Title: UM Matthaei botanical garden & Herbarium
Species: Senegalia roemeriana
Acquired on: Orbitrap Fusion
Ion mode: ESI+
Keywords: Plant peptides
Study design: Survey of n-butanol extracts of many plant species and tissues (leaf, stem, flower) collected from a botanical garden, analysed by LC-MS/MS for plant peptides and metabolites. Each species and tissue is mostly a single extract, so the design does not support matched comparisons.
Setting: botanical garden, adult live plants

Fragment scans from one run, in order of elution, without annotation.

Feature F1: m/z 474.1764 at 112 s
strong (>30%): 347.1125 329.1014 291.0861 273.0755
medium (5-30%): 474.1764 309.0976 303.0865 285.0757 241.0856 235.0604 220.0492 202.0377 178.0385 160.0283

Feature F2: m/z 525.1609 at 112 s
strong (>30%): 380.0860 362.0756
medium (5-30%): 398.0974 344.0643 336.3035 314.0549 302.0553 300.0143 296.0434 284.0443 278.0549 262.0586 260.0443 244.0497

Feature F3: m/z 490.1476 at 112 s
strong (>30%): 345.0739
medium (5-30%): 299.0684 289.0479 146.0812
weak (<5%): 407.8600 283.0722 218.0107 83.0730

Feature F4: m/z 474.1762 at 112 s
strong (>30%): 347.1122 329.1010 291.0862 273.0756
medium (5-30%): 474.1760 303.0863 259.0959 247.0601 241.0859 220.0492 202.0386 196.0488 178.0387 160.0281

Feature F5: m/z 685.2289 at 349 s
strong (>30%): 685.2255 539.1700
medium (5-30%): 594.2411 538.1625 270.0887 269.0807
weak (<5%): 594.7448 585.2382 512.2085 348.1339 339.1292 129.0563

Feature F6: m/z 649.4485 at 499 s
strong (>30%): 253.1405 223.1300 207.0988 193.1196 177.0882
medium (5-30%): 369.2245 299.1826 269.1718
weak (<5%): 339.2133 297.1677 283.1509 251.1261 131.1067 59.0499

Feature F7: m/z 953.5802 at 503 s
strong (>30%): 953.5752
medium (5-30%): 697.3400 659.3608
weak (<5%): 883.5070 791.5248 747.5146 673.4892 671.4834 535.2855 497.3103 405.1376 351.2129 347.0920 262.2523

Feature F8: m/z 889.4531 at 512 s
strong (>30%): 471.1592 335.1664
medium (5-30%): 647.4316 575.5023 489.1684 465.1703 376.1913 353.1753 313.2743
weak (<5%): 727.3949 539.2279 337.2732 314.9527 310.9602

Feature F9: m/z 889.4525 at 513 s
strong (>30%): 471.1613 335.1661
medium (5-30%): 746.3127 575.5025 487.5460 469.3408 423.7986 399.0091 376.1950 353.1789 337.2748 336.4161 336.3732 225.2615
